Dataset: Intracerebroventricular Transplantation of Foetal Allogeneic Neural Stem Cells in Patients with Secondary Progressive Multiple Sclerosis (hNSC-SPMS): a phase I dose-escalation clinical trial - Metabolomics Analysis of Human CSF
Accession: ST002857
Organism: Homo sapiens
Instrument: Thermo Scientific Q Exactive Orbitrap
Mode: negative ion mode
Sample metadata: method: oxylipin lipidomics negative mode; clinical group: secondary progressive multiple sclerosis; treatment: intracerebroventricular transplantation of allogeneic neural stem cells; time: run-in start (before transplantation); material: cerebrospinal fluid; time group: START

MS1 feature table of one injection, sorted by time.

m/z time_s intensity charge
329.2335 224 2.2e5 1
558.1194 224 1.4e5 1
503.2289 224 1.4e5 1
315.1370 224 6.4e4 -
345.2109 224 3.7e4 -
256.2361 224 3.5e4 -
626.1074 224 3.1e4 -
127.0388 224 3.0e4 -
160.9726 224 3.0e4 -
315.0215 224 2.0e4 -
502.2086 224 1.9e4 -
301.0232 224 2.1e5 -
227.1649 224 2.0e5 -
367.0294 224 1.9e5 1
241.0024 224 1.0e5 -
259.0131 224 7.7e4 -
282.9950 224 7.5e4 -
301.0059 224 6.8e4 -
283.2645 224 5.8e4 -
421.0844 224 5.7e4 -
323.2205 224 5.5e4 -
669.4381 224 5.3e4 -
345.2282 224 3.9e4 -
554.1255 224 3.6e4 -
517.2438 224 3.6e4 -
302.0225 224 3.4e4 -
249.1533 224 3.1e4 -
562.1263 224 2.9e4 -
559.0880 224 2.9e4 -
397.2212 224 2.5e4 -
241.1074 224 2.2e4 -
435.1000 224 2.0e4 -
375.0246 224 2.3e5 -
283.1106 224 1.8e5 1
357.0141 224 1.7e5 1
315.0581 224 1.2e5 -
159.9747 224 1.1e5 -
243.0179 224 5.8e4 -
551.1478 224 5.2e4 -
573.3650 224 4.9e4 -
353.0314 224 4.7e4 -
405.0894 224 4.1e4 -
284.9742 224 3.9e4 -
208.9757 224 3.4e4 -
658.1350 224 2.8e4 -
316.0574 224 2.4e4 -
207.1386 224 2.0e4 -
557.0879 224 2.0e4 -
202.1079 224 1.9e4 -
236.1052 225 2.6e5 1
221.1544 225 1.9e5 1
361.1636 225 1.4e5 1
351.0346 225 8.2e4 -
411.1582 225 5.0e4 1
118.9256 225 4.7e4 -
309.0836 225 4.5e4 -
220.1465 225 4.5e4 -
311.0631 225 3.2e4 -
361.0636 225 2.2e4 -
103.0387 225 1.6e5 -
431.2651 225 3.4e4 -
154.9952 225 2.1e4 -
351.1342 225 2.1e4 -
263.1652 225 2.4e4 -
431.2290 226 2.3e4 -
257.1758 226 2.1e5 1
467.2649 226 6.7e4 -
237.0437 226 5.3e4 -
445.2961 226 4.7e4 1
279.1582 226 3.9e4 -
253.0751 226 3.5e4 -
331.2493 226 2.6e4 -
253.1443 226 2.2e4 -
315.1965 226 2.0e4 -
315.1813 227 3.6e4 -
393.2283 227 3.6e4 -
295.1549 227 3.1e4 -
343.2127 228 9.2e4 1
431.2191 228 5.0e4 -
341.2334 228 3.0e4 -
365.1946 228 1.9e4 -
223.3749 228 8.4e4 -
423.1927 228 2.2e4 -
289.0868 228 2.0e4 -
223.3798 229 2.2e4 -
155.1068 229 1.9e4 -
285.1344 229 1.4e5 1
211.0607 229 4.1e4 -
431.2650 229 4.0e4 -
439.1529 229 3.7e4 -
327.1639 229 2.4e4 -
249.1129 229 2.3e4 -
375.0247 230 2.2e5 1
358.0136 230 4.1e4 -
761.3553 230 2.5e4 -
425.0537 231 6.3e4 -
427.0500 231 3.5e4 -
365.0346 231 3.4e4 -
338.9847 231 2.1e4 -
168.0188 231 2.1e5 -
209.0666 231 2.0e5 -
431.0328 231 1.9e5 1
150.9878 231 1.6e5 -
483.9983 231 1.5e5 1
243.1965 231 9.9e4 1
137.0264 231 8.4e4 -
285.5676 231 7.3e4 -
211.0459 231 6.1e4 -
239.4449 231 5.8e4 -
387.9885 231 5.8e4 -
382.9494 231 4.7e4 -
329.0916 231 4.3e4 -
449.0435 231 4.1e4 -
624.0497 231 4.0e4 -
495.2639 231 4.0e4 -
495.2999 231 3.4e4 -
277.0335 231 3.3e4 -
197.1175 231 2.2e4 -
157.1224 231 2.1e4 -
433.0121 231 2.0e4 -
195.0144 231 2.1e5 -
224.0321 231 1.1e5 -
275.0366 231 8.7e4 -
384.9903 231 6.9e4 1
384.9500 231 6.3e4 -
323.1843 231 4.8e4 -
381.9505 231 4.5e4 -
353.0406 231 3.6e4 -
378.9513 231 3.5e4 -
289.0590 231 3.5e4 -
383.9499 231 3.4e4 -
238.6769 231 3.4e4 -
380.9494 231 2.6e4 -
243.0179 231 2.5e4 -
213.0253 231 2.5e4 -
226.9868 231 2.0e4 -
361.0635 232 2.5e5 1
333.1381 232 2.1e5 1
222.6833 232 4.7e4 -
316.0570 232 1.9e5 -
317.0543 232 1.3e5 1
351.0346 232 6.2e4 1
267.1240 232 6.2e4 -
201.1491 232 5.6e4 -
327.2178 232 2.6e4 -
241.1444 233 9.4e4 1
501.0520 233 3.0e4 -
223.1335 233 2.2e4 -
387.2866 233 2.2e5 1
197.1540 233 4.7e4 -
377.2581 233 2.0e4 -
375.0246 234 2.1e5 1
116.9196 234 4.7e4 -
386.2915 234 3.7e4 -
411.0012 234 2.1e4 -
357.0141 234 2.0e5 1
285.1344 234 7.2e4 -
211.0606 234 7.2e4 -
421.1567 234 5.7e4 -
311.0631 234 5.0e4 -
487.2550 234 3.8e4 -
353.1220 234 1.9e4 -
253.1810 234 2.2e4 -
302.0049 235 2.3e5 -
303.0025 235 1.6e5 -
427.0326 235 1.4e5 1
368.9933 235 8.5e4 -
228.9659 235 8.4e4 -
343.0529 235 2.6e4 -
271.0132 235 2.5e4 -
127.0384 235 2.3e4 -
347.0112 235 2.3e4 -
365.0347 235 2.6e5 1
224.0321 235 9.2e4 -
437.0615 235 7.7e4 1
249.1493 235 5.6e4 -
225.1493 235 4.5e4 -
481.0879 235 4.1e4 -
429.0470 235 3.6e4 -
235.0074 235 3.6e4 -
181.1590 235 2.5e4 -
444.9958 235 2.0e4 -
150.9878 235 1.2e5 -
375.0603 235 7.1e4 -
239.4443 235 2.5e4 -
370.3177 235 2.3e4 -
417.0716 235 2.0e4 -
283.1553 236 1.6e5 1
447.0644 236 1.3e5 1
479.1084 236 5.1e4 -
431.0329 236 2.2e5 1
282.9949 236 8.7e4 -
302.0224 236 7.1e4 -
435.0823 236 7.1e4 1
229.1442 236 6.2e4 -
335.0034 236 5.9e4 -
337.0001 236 2.9e4 -
303.0200 236 2.5e4 -
527.0207 237 2.2e5 1
436.9702 237 6.1e4 -
311.2229 237 4.3e4 -
311.1862 237 2.4e4 -
562.9974 237 2.3e4 -
595.0088 237 2.2e4 -
450.0436 237 2.2e4 -
271.1917 237 1.1e5 -
266.1036 237 8.6e4 -
291.1099 237 2.2e4 -
249.9782 237 4.2e4 -
571.1656 237 3.5e4 -
358.9935 237 3.4e4 -
320.1902 238 7.4e4 -
307.1911 238 7.4e4 1
433.2811 238 2.0e4 -
269.2124 239 1.7e5 -
291.0161 239 1.1e5 -
233.0281 239 8.2e4 -
421.0303 239 6.5e4 1
391.2705 239 5.1e4 1
285.2073 239 2.3e5 1
284.9745 240 3.1e4 -
267.1970 240 2.4e4 -
447.3117 241 3.7e4 -
345.0685 241 8.1e4 -
257.2125 241 4.9e4 -
301.0232 241 1.8e5 -
239.0231 241 1.0e5 -
314.6601 241 6.9e4 -
277.1444 241 5.6e4 -
157.1224 241 4.7e4 -
493.0694 241 2.9e4 -
381.0536 242 1.7e5 1
240.0636 242 1.1e5 -
687.3181 242 1.1e5 1
414.3228 242 5.5e4 1
227.0040 242 4.5e4 -
343.0526 242 4.3e4 -
403.0483 242 4.0e4 -
341.0738 242 3.9e4 -
333.1385 242 3.7e4 -
157.0497 242 3.7e4 -
455.9691 242 3.6e4 -
403.1103 242 3.4e4 -
325.2383 242 2.7e4 -
427.0321 242 2.4e4 -
459.0019 242 2.2e4 -
295.1374 242 2.1e4 -
229.1080 242 2.0e4 -
579.9993 242 2.0e4 -
153.0576 242 2.0e4 -
301.0409 242 2.5e5 1
316.0576 242 2.0e5 -
558.0172 242 1.7e5 1
317.0545 242 1.5e5 1
133.0678 242 1.2e5 -
680.0766 242 1.0e5 -
681.0770 242 8.1e4 1
287.2225 242 4.5e4 -
151.0785 242 3.5e4 -
239.1650 242 2.9e4 -
447.9726 242 2.9e4 -
429.0477 242 2.4e4 -
224.0315 242 2.5e5 -
312.4971 242 1.4e5 -
416.0018 242 1.0e5 1
435.2962 242 1.0e5 -
159.0085 242 8.7e4 -
138.0260 242 8.1e4 -
451.0226 242 8.0e4 1
353.0493 242 5.2e4 -
458.9687 242 4.6e4 -
281.0159 242 4.4e4 -
225.1106 242 4.2e4 -
456.9681 242 3.5e4 -
455.9856 242 3.2e4 -
395.0043 242 2.6e4 -
283.1378 242 2.5e4 -
201.0763 242 2.1e4 -
452.9705 242 2.0e4 -
426.2867 242 2.0e4 -
313.6545 243 2.0e5 -
297.5796 243 1.1e5 -
413.0030 243 9.2e4 1
458.0008 243 9.1e4 -
313.4961 243 4.2e4 -
430.3175 243 3.0e4 -
433.0121 243 2.6e4 -
380.2809 243 6.7e4 -
248.9603 243 4.6e4 -
573.1094 243 2.3e4 -
241.1192 243 2.1e4 -
139.0865 243 1.9e4 -
183.0767 244 2.1e4 -
495.0490 244 2.5e5 1
449.0434 244 1.4e5 1
485.0198 244 4.3e4 -
393.1047 244 2.4e4 -
541.0368 244 2.4e4 -
385.0816 244 2.2e4 -
389.2549 245 2.9e4 -
249.1533 245 1.9e4 -
215.1649 246 9.5e4 1
277.1810 246 5.5e4 -
315.1812 246 5.5e4 -
371.2441 246 5.0e4 -
303.9887 246 3.9e4 -
425.0535 246 8.9e4 1
569.1713 246 7.4e4 1
209.0123 246 6.0e4 -
124.0392 246 2.1e4 -
321.2052 246 2.0e4 -
301.0233 247 2.5e5 -
301.0059 247 1.1e5 -
255.1602 247 7.9e4 1
375.0417 247 7.6e4 -
302.0230 247 3.5e4 -
302.0054 247 2.1e4 -
431.0328 247 1.9e5 1
419.0510 247 1.1e5 1
747.3760 247 1.0e5 1
315.0217 247 7.0e4 -
247.1702 247 6.0e4 -
367.0140 247 3.6e4 -
329.0735 247 3.4e4 -
286.2104 247 2.4e4 -
391.2856 248 6.3e4 -
525.0413 248 4.9e4 -
289.9369 248 4.2e4 -
434.9910 248 2.1e4 -
315.2541 248 6.2e4 -
300.2182 248 3.0e4 -
412.3072 249 6.2e4 1
127.0389 249 2.5e4 -
429.3011 249 2.2e5 1
475.3066 249 7.6e4 1
393.1511 249 6.6e4 -
497.2889 249 4.5e4 -
249.9782 249 3.7e4 -
315.1346 249 3.3e4 -
387.1340 249 3.0e4 -
405.1066 249 2.4e4 -
277.1446 249 8.3e4 -
311.0631 249 4.7e4 -
116.9196 250 3.7e4 -
323.1864 250 3.1e4 -
383.2230 250 2.0e4 -
387.2391 250 6.5e4 -
239.4456 250 2.6e4 -
444.9915 251 2.7e5 1
503.0310 251 2.7e5 1
513.0594 251 2.1e5 1
304.9645 251 1.6e5 -
423.0096 251 1.3e5 1
232.9245 251 7.1e4 -
495.0492 251 6.3e4 1
557.0858 251 4.9e4 1
627.0371 251 4.9e4 1
512.9785 251 4.7e4 -
350.9699 251 3.5e4 -
347.0115 251 3.4e4 -
305.9635 251 3.2e4 -
434.9624 251 3.0e4 -
274.9720 251 2.8e4 -
530.0499 251 2.8e4 -
306.9611 251 2.7e4 -
507.0291 251 2.5e4 -
307.1588 251 2.1e5 1
313.1815 251 4.9e4 -
276.1607 252 1.2e5 1
385.3077 252 2.8e4 -
271.2281 252 1.2e5 1
795.3758 252 3.2e4 1
391.2706 253 3.0e4 -
292.9954 253 2.4e4 -
435.0822 253 7.1e4 1
301.0232 253 2.6e5 -
425.0536 253 1.5e5 1
223.3760 253 1.2e5 -
222.6783 253 1.0e5 -
226.9867 253 5.6e4 -
302.0227 253 4.2e4 -
367.0140 253 3.3e4 -
479.1083 253 3.2e4 -
333.1364 254 1.8e5 1
222.6828 254 9.6e4 -
349.0553 254 8.3e4 1
283.0860 254 7.1e4 -
291.0161 254 6.7e4 -
233.0281 254 4.3e4 -
439.0536 254 2.4e4 -
323.1066 254 4.3e4 -
381.0536 254 2.0e4 -
383.2417 255 1.8e5 1
373.2130 255 3.3e4 -
451.2296 255 2.6e4 -
351.2311 255 2.0e4 -
401.1228 255 2.0e4 -
365.1405 255 7.8e4 1
559.3855 255 7.2e4 1
284.9744 255 6.3e4 -
